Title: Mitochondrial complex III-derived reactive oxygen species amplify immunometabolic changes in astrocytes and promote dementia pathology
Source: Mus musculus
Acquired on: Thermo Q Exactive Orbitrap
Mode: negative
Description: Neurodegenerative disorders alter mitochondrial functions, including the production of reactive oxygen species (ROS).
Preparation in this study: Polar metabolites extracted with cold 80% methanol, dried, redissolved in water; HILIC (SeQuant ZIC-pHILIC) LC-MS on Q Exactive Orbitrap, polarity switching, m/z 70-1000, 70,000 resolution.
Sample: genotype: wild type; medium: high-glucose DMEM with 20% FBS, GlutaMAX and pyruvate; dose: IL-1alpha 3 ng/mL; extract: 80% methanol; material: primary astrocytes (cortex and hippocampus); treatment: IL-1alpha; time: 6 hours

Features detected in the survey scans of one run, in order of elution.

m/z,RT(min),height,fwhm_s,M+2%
701.535,1.74,6.6e4,16,-
727.442,1.74,4.9e4,10,-
695.311,1.74,4.7e4,14,-
599.359,1.74,4.4e4,6,-
821.531,1.74,4.2e4,9,-
596.526,1.74,3.6e4,10,-
846.583,1.74,3.3e4,10,-
914.589,1.74,3.2e4,10,-
675.520,1.74,3.0e4,8,-
764.519,1.76,3.4e5,19,-
165.041,1.76,2.7e5,15,-
788.518,1.76,2.3e5,11,-
894.622,1.76,1.4e5,17,-
723.516,1.76,1.3e5,20,-
842.551,1.76,1.3e5,17,-
773.532,1.76,1.2e5,19,-
890.591,1.76,1.1e5,13,-
703.551,1.76,1.0e5,14,-
433.140,1.76,8.3e4,13,-
852.611,1.76,8.1e4,12,-
850.596,1.76,5.9e4,14,-
826.558,1.76,5.6e4,16,-
854.589,1.76,5.6e4,19,-
816.532,1.76,4.9e4,20,-
465.288,1.76,4.5e4,12,-
871.586,1.76,4.2e4,14,-
96.291,1.76,4.2e4,12,-
800.543,1.76,4.1e4,6,-
121.041,1.76,3.6e4,27,-
93.401,1.76,3.4e4,14,-
888.571,1.76,3.3e4,13,-
671.416,1.76,3.3e4,7,-
762.505,1.78,2.2e5,19,-
845.609,1.78,1.7e5,18,-
738.507,1.78,1.6e5,20,-
892.606,1.78,1.6e5,17,-
223.028,1.78,8.1e4,24,-
824.581,1.78,6.9e4,14,-
852.575,1.78,6.8e4,11,-
240.059,1.78,4.6e4,19,-
793.545,1.78,3.9e4,11,-
447.384,1.78,3.8e4,7,-
396.348,1.78,3.3e4,6,-
863.563,1.78,3.0e4,7,-
96.515,1.78,2.4e4,6,-
239.059,1.80,3.3e5,23,-
820.566,1.80,1.5e5,20,-
343.170,1.80,8.8e4,14,-
242.176,1.80,8.1e4,10,-
869.572,1.80,6.0e4,11,-
787.532,1.80,4.3e4,8,-
830.591,1.80,4.2e4,14,-
421.226,1.80,3.7e4,11,-
736.491,1.80,3.1e4,13,-
804.611,1.80,2.4e4,13,-
816.575,1.82,3.6e5,17,-
772.528,1.82,2.0e5,18,-
765.523,1.82,2.0e5,17,-
746.513,1.82,1.6e5,19,-
774.543,1.82,1.4e5,20,-
804.576,1.82,1.1e5,18,-
467.265,1.82,1.1e5,14,-
776.557,1.82,1.1e5,21,-
870.579,1.82,8.6e4,13,-
814.560,1.82,8.5e4,21,-
847.624,1.82,6.7e4,26,-
489.343,1.82,6.3e4,14,-
844.562,1.82,5.9e4,14,-
826.595,1.82,5.5e4,13,-
90.958,1.82,5.4e4,18,-
832.606,1.82,4.6e4,14,-
412.343,1.82,4.4e4,10,-
195.089,1.82,4.0e4,93,-
166.040,1.82,3.6e4,7,-
911.564,1.82,3.4e4,8,-
806.496,1.82,3.3e4,7,-
87.843,1.82,3.1e4,10,-
91.069,1.82,2.7e4,10,-
838.560,1.84,3.1e5,19,-
844.606,1.84,3.0e5,18,-
722.513,1.84,2.7e5,21,-
810.528,1.84,2.5e5,20,-
834.528,1.84,2.3e5,20,-
750.543,1.84,2.1e5,28,-
313.078,1.84,1.8e5,17,-
388.155,1.84,1.7e5,13,-
857.517,1.84,1.4e5,20,-
339.199,1.84,1.2e5,17,-
763.508,1.84,1.1e5,18,-
311.295,1.84,1.0e5,18,-
862.559,1.84,6.7e4,13,-
896.636,1.84,5.1e4,14,-
871.623,1.84,4.4e4,13,-
384.312,1.84,3.8e4,11,-
389.291,1.84,3.3e4,10,-
297.047,1.84,3.2e4,11,-
796.547,1.84,3.1e4,8,-
325.184,1.86,3.1e5,14,-
792.578,1.86,2.9e5,30,-
836.543,1.86,2.3e5,20,-
883.533,1.86,2.0e5,21,-
473.218,1.86,1.1e5,15,-
742.539,1.86,8.0e4,28,-
794.545,1.86,7.8e4,26,-
274.124,1.86,7.3e4,15,-
321.174,1.86,6.4e4,12,-
205.159,1.86,6.1e4,14,-
280.135,1.86,4.8e4,15,-
310.283,1.86,4.6e4,17,-
329.047,1.86,4.4e4,17,-
717.526,1.86,4.4e4,10,-
283.243,1.86,4.1e4,14,-
417.322,1.86,4.1e4,13,-
241.056,1.86,3.7e4,18,-
832.512,1.86,3.5e4,15,-
782.496,1.86,3.5e4,6,-
73.250,1.86,3.3e4,5,-
503.241,1.86,3.0e4,11,-
70.565,1.86,2.6e4,5,-
119.050,1.86,2.3e4,11,-
762.583,1.88,1.3e5,26,-
333.280,1.88,1.3e5,14,-
846.621,1.88,1.2e5,31,-
760.514,1.88,8.8e4,17,-
786.529,1.88,8.7e4,17,-
792.541,1.88,8.6e4,17,-
297.280,1.88,7.8e4,18,-
272.119,1.88,7.7e4,15,-
775.546,1.88,7.6e4,23,-
319.264,1.88,6.3e4,13,-
250.145,1.88,5.9e4,18,-
445.199,1.88,5.5e4,20,-
808.512,1.88,5.4e4,28,-
724.521,1.88,5.4e4,17,-
700.527,1.88,4.7e4,42,-
70.818,1.88,3.6e4,9,-
307.264,1.90,2.1e5,14,-
297.153,1.90,1.6e5,13,-
458.239,1.90,1.4e5,20,-
283.110,1.90,1.2e5,12,-
778.563,1.90,6.2e4,17,-
309.109,1.90,4.4e4,8,-
777.561,1.90,4.1e4,14,-
116.043,1.90,2.9e4,11,-
341.269,1.92,1.0e5,15,-
295.264,1.92,9.3e4,15,-
354.247,1.92,8.8e4,14,-
759.565,1.92,8.8e4,13,-
356.263,1.92,6.4e4,14,-
279.127,1.92,5.1e4,7,-
239.067,1.92,4.5e4,17,-
389.159,1.92,4.4e4,15,-
726.543,1.92,4.3e4,17,-
388.252,1.92,4.0e4,10,-
317.250,1.92,3.6e4,8,-
747.565,1.92,3.3e4,11,-
761.581,1.94,3.0e5,24,-
301.217,1.94,2.5e5,14,23
277.217,1.94,2.3e5,16,-
788.546,1.94,1.9e5,32,-
309.280,1.94,1.7e5,17,-
259.111,1.94,1.3e5,13,-
411.238,1.94,8.4e4,15,-
716.523,1.94,8.3e4,35,-
287.142,1.94,6.8e4,20,-
295.093,1.94,5.6e4,10,-
795.552,1.94,4.8e4,26,-
291.233,1.94,4.7e4,8,-
763.589,1.94,4.0e4,18,-
794.579,1.94,3.8e4,21,-
358.296,1.94,3.4e4,11,-
363.209,1.94,3.0e4,6,-
145.014,1.94,2.7e4,10,-
211.134,1.96,1.8e5,12,-
393.228,1.96,1.1e5,18,-
223.134,1.96,5.1e4,16,-
787.596,1.96,4.7e4,18,-
761.516,1.96,4.2e4,11,-
162.056,1.96,4.0e4,10,-
293.249,1.96,3.6e4,12,-
307.145,1.98,1.8e5,11,-
242.221,1.98,1.1e5,14,-
447.134,1.98,9.3e4,17,-
339.209,1.98,5.5e4,13,-
744.552,1.98,4.4e4,37,-
141.924,1.98,3.4e4,18,-
319.241,1.98,3.4e4,12,-
99.028,1.98,3.3e4,130,-
763.559,1.98,2.8e4,11,-
251.201,2.00,2.5e5,13,-
556.304,2.00,6.2e4,13,-
301.238,2.00,4.4e4,10,-
871.689,2.00,4.0e4,44,-
123.028,2.00,3.6e4,6,-
337.236,2.00,3.3e4,13,-
281.143,2.02,8.4e4,11,-
255.244,2.02,7.3e4,10,-
554.289,2.02,5.4e4,19,-
293.212,2.02,3.9e4,14,-
255.160,2.02,3.8e4,10,-
